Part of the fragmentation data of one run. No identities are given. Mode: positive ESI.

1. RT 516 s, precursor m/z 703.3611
mz = np.array([401.2929,402.1958,403.1132,646.2621,647.2812])
ab = np.array([73,100,35,7,5])

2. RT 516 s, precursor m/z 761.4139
mz = np.array([241.0625,242.0640,245.0933,246.0975,302.1602,315.1367,401.2086,402.2116,403.2138,693.3220,694.3196,695.3148,702.3597,703.3596])
ab = np.array([11,6,27,13,5,6,88,100,28,15,11,6,14,7])

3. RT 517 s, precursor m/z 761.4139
mz = np.array([701.4739,702.3663,703.3333])
ab = np.array([11,100,48])

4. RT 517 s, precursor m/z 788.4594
mz = np.array([116.9950,189.0194,241.0621,245.0944,401.2084,701.3552])
ab = np.array([4,6,13,15,100,10])

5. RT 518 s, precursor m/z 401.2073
mz = np.array([189.0073,241.0684,245.0991,301.1152,345.1501,401.2075])
ab = np.array([29,6,100,6,5,24])

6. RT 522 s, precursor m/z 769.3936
mz = np.array([469.2880,701.3550,709.4940,710.8153,711.4912,750.7636,751.4407,752.3027,760.7698,769.3922])
ab = np.array([5,100,4,7,13,6,10,8,5,24])

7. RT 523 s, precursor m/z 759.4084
mz = np.array([241.0619,245.0937,401.2086,701.3589])
ab = np.array([9,17,100,13])

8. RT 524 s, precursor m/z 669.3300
mz = np.array([181.0263,245.0941,283.1097,313.1202,314.1241,369.1829,370.1862,557.2076,558.2102,613.2698,614.2735,669.3324])
ab = np.array([21,9,13,34,4,100,17,53,13,83,22,35])

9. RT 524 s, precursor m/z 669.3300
mz = np.array([369.3689,557.2899,613.3925])
ab = np.array([12,12,100])

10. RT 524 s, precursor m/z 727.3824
mz = np.array([184.0725,239.0311,313.1178,369.1814,371.1248,427.1871,428.1910,557.2050,613.2673,614.2717,615.2122,669.3293,670.3333,671.2721])
ab = np.array([10,33,6,24,30,100,16,17,50,12,15,39,12,19])

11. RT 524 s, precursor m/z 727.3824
mz = np.array([427.1130,613.2643,669.2731,670.4225,671.2283,672.2399,727.3903])
ab = np.array([19,6,100,20,39,12,11])

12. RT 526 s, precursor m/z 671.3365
mz = np.array([181.0261,283.1091,284.1127,313.1199,314.1235,369.1826,370.1859,371.1882,557.2075,558.2098,559.2120,614.2723,615.2755,671.3387])
ab = np.array([28,11,10,26,26,67,100,44,12,57,47,90,97,54])

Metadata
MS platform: LTQ Velos ETD
Run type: pooled QC
Method: lipidomics LC-MS/MS positive mode
Dataset: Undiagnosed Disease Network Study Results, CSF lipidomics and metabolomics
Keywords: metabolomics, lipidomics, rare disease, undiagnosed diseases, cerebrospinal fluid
